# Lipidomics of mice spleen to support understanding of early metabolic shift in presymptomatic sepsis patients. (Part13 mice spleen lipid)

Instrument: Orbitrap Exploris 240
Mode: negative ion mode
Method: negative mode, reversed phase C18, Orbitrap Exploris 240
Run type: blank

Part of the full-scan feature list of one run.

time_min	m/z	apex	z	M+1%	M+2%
4.71	535.289	2.4e4	-	-	-
4.71	424.843	2.3e4	-	-	-
4.72	587.978	2.8e4	-	-	-
4.74	387.097	3.9e4	-	-	-
4.74	515.115	2.5e4	-	-	-
4.74	500.141	2.4e4	-	-	-
4.74	706.756	2.3e4	-	-	-
4.75	722.795	3.3e4	-	-	-
4.75	818.064	3.1e4	-	-	-
4.76	634.761	2.8e4	-	-	-
4.78	576.803	3.6e4	-	-	-
4.78	395.908	3.5e4	-	-	-
4.78	227.494	2.6e4	-	-	-
4.78	204.980	2.5e4	-	-	-
4.78	671.797	2.4e4	-	-	-
4.78	244.849	2.3e4	-	-	-
4.79	223.848	3.6e4	-	-	-
4.79	273.918	3.5e4	-	-	-
4.79	589.833	3.1e4	-	-	-
4.79	390.873	2.6e4	-	-	-
4.79	479.800	2.6e4	-	-	-
4.80	280.905	3.3e4	-	-	-
4.80	793.167	3.0e4	1	80	95
4.80	631.818	2.8e4	-	-	-
4.80	306.919	2.7e4	-	-	-
4.80	393.171	2.6e4	-	-	-
4.80	520.832	2.3e4	-	-	-
4.81	316.948	3.1e4	-	-	-
4.81	460.875	2.5e4	-	-	-
4.82	240.059	4.4e4	-	-	-
4.82	660.825	3.1e4	-	-	-
4.82	617.226	2.3e4	-	-	-
4.83	564.148	2.5e4	-	-	-
4.84	328.880	2.3e4	-	-	-
4.86	656.160	2.8e4	-	-	-
4.86	258.916	2.2e4	-	-	-
4.87	836.776	2.4e4	-	-	-
4.89	514.832	2.3e4	-	-	-
4.89	453.858	2.3e4	-	-	-
4.90	384.875	2.9e4	-	-	-
4.90	411.881	2.4e4	-	-	-
4.90	696.794	2.3e4	-	-	-
4.91	569.846	2.6e4	-	-	-
4.91	238.858	2.3e4	-	-	-
4.92	305.900	2.4e4	-	-	-
4.93	447.972	2.9e4	-	-	-
4.93	572.791	2.6e4	-	-	-
4.93	280.905	2.3e4	-	-	-
4.95	587.978	3.1e4	-	-	-
4.97	246.965	2.9e4	-	-	-
4.97	212.929	2.6e4	-	-	-
4.97	208.936	2.4e4	-	-	-
4.99	342.825	3.0e4	-	-	-
5.00	628.807	2.9e4	-	-	-
5.00	661.997	2.8e4	-	-	-
5.00	680.757	2.4e4	-	-	-
5.00	247.840	2.4e4	-	-	-
5.01	563.834	2.6e4	-	-	-
5.02	660.000	2.4e4	-	-	-
5.03	227.495	2.3e4	-	-	-
5.03	491.830	2.2e4	-	-	-
5.04	281.950	2.5e4	-	-	-
5.04	810.035	2.5e4	-	-	-
5.04	281.854	2.3e4	-	-	-
5.05	254.924	2.6e4	-	-	-
5.06	379.156	2.3e4	-	-	-
5.07	445.109	2.9e4	-	-	-
5.07	842.730	2.3e4	-	-	-
5.07	307.856	2.3e4	-	-	-
5.09	304.940	2.9e4	-	-	-
5.09	212.946	2.3e4	-	-	-
5.09	246.965	2.3e4	-	-	-
5.09	584.205	2.2e4	-	-	-
5.09	241.758	2.2e4	-	-	-
5.10	644.787	3.1e4	-	-	-
5.10	462.879	2.4e4	-	-	-
5.11	238.932	2.4e4	-	-	-
5.12	651.104	2.8e4	-	-	-
5.12	573.789	2.5e4	-	-	-
5.13	514.832	3.1e4	-	-	-
5.13	236.759	2.9e4	-	-	-
5.13	257.768	2.8e4	-	-	-
5.13	284.899	2.3e4	-	-	-
5.14	454.134	3.4e4	-	-	-
5.14	309.895	2.7e4	-	-	-
5.14	506.132	2.6e4	-	-	-
5.16	223.899	2.7e4	-	-	-
5.17	523.988	2.9e4	-	-	-
5.17	280.905	2.3e4	-	-	-
5.18	566.774	2.6e4	-	-	-
5.20	299.905	3.4e4	-	-	-
5.20	462.116	3.1e4	-	-	-
5.20	564.148	2.9e4	-	-	-
5.21	511.962	2.7e4	-	-	-
5.21	566.145	2.2e4	-	-	-
5.22	551.799	3.8e4	-	-	-
5.22	564.829	2.8e4	-	-	-
5.22	616.839	2.3e4	-	-	-
5.23	634.761	2.7e4	-	-	-
5.23	748.744	2.3e4	-	-	-
5.24	951.233	2.3e4	-	-	-
5.25	530.868	2.8e4	-	-	-
5.25	686.772	2.5e4	-	-	-
5.25	544.184	2.3e4	-	-	-
5.26	635.760	2.3e4	-	-	-
5.26	306.859	2.2e4	-	-	-
5.27	281.950	3.0e4	-	-	-
5.27	491.359	2.8e4	-	-	-
5.27	299.919	2.7e4	-	-	-
5.27	331.979	2.7e4	-	-	-
5.27	247.983	2.7e4	-	-	-
5.27	703.749	2.4e4	-	-	-
5.27	211.949	2.4e4	-	-	-
5.27	735.714	2.3e4	-	-	-
5.28	696.793	2.4e4	-	-	-
5.30	354.913	2.8e4	-	-	-
5.30	227.492	2.7e4	-	-	-
5.30	774.808	2.6e4	-	-	-
5.30	716.777	2.4e4	-	-	-
5.30	671.797	2.3e4	-	-	-
5.31	505.802	3.6e4	-	-	-
5.31	634.822	2.5e4	-	-	-
5.31	581.141	2.5e4	-	-	-
5.32	305.900	2.3e4	-	-	-
5.32	641.777	2.2e4	-	-	-
5.34	588.820	2.6e4	-	-	-
5.34	281.854	2.4e4	-	-	-
5.34	873.159	2.3e4	-	-	-
5.35	515.115	2.6e4	-	-	-
5.35	879.214	2.4e4	-	-	-
5.37	277.821	3.3e4	-	-	-
5.37	661.997	2.7e4	-	-	-
5.37	460.875	2.7e4	-	-	-
5.38	241.883	2.6e4	-	-	-
5.39	319.889	3.3e4	-	-	-
5.41	836.777	2.4e4	-	-	-
5.42	424.843	2.6e4	-	-	-
5.43	656.160	3.7e4	-	-	-
5.43	802.053	2.6e4	-	-	-
5.43	799.141	2.6e4	-	-	-
5.44	792.024	5.4e4	1	62	76
5.44	783.129	4.4e4	1	70	-
5.44	783.992	2.7e4	-	-	-
5.44	272.959	2.7e4	-	-	-
5.44	500.141	2.6e4	-	-	-
5.44	804.050	2.4e4	-	-	-
5.45	822.071	4.6e4	1	50	79
5.45	795.022	3.6e4	1	66	-
5.45	813.175	2.3e4	-	-	-
5.46	755.761	2.6e4	-	-	-
5.46	379.156	2.3e4	-	-	-
5.47	745.138	3.6e4	-	-	-
5.47	238.874	2.9e4	-	-	-
5.48	280.905	2.7e4	-	-	-
5.48	513.169	2.6e4	-	-	-
5.48	302.899	2.5e4	-	-	-
5.49	573.789	3.1e4	-	-	-
5.49	503.066	2.4e4	-	-	-
5.50	257.768	2.8e4	-	-	-
5.52	603.810	2.5e4	-	-	-
5.52	424.843	2.5e4	-	-	-
5.54	587.978	3.2e4	-	-	-
5.54	680.756	2.5e4	-	-	-
5.55	359.871	3.1e4	-	-	-
5.55	508.816	2.7e4	-	-	-
5.55	563.832	2.6e4	-	-	-
5.55	224.827	2.6e4	-	-	-
5.55	251.787	2.3e4	-	-	-
5.56	309.895	2.3e4	-	-	-
5.57	634.822	2.5e4	-	-	-
5.57	367.907	2.5e4	-	-	-
5.58	387.097	2.8e4	-	-	-
5.58	589.833	2.7e4	-	-	-
5.58	511.962	2.7e4	-	-	-
5.58	419.074	2.3e4	-	-	-
5.60	722.795	3.8e4	-	-	-
5.62	212.929	2.7e4	-	-	-
5.62	712.774	2.6e4	-	-	-
5.62	306.919	2.6e4	-	-	-
5.62	293.884	2.3e4	-	-	-
5.62	566.146	2.2e4	-	-	-
5.63	566.775	2.2e4	-	-	-
5.64	458.862	2.5e4	-	-	-
5.66	656.160	2.4e4	-	-	-
5.67	439.888	3.7e4	-	-	-
5.67	621.788	2.6e4	-	-	-
5.68	233.930	2.3e4	-	-	-
5.69	631.818	2.9e4	-	-	-
5.69	598.007	2.4e4	-	-	-
5.69	660.824	2.4e4	-	-	-
5.69	569.846	2.4e4	-	-	-
5.70	234.912	2.3e4	-	-	-
5.72	453.859	2.4e4	-	-	-
5.72	423.842	2.3e4	-	-	-
5.72	671.798	2.3e4	-	-	-
5.73	829.980	5.0e4	-	-	-
5.73	585.820	2.9e4	-	-	-
5.74	686.773	2.5e4	-	-	-
5.74	203.060	2.4e4	-	-	-
5.75	843.007	4.6e4	-	-	-
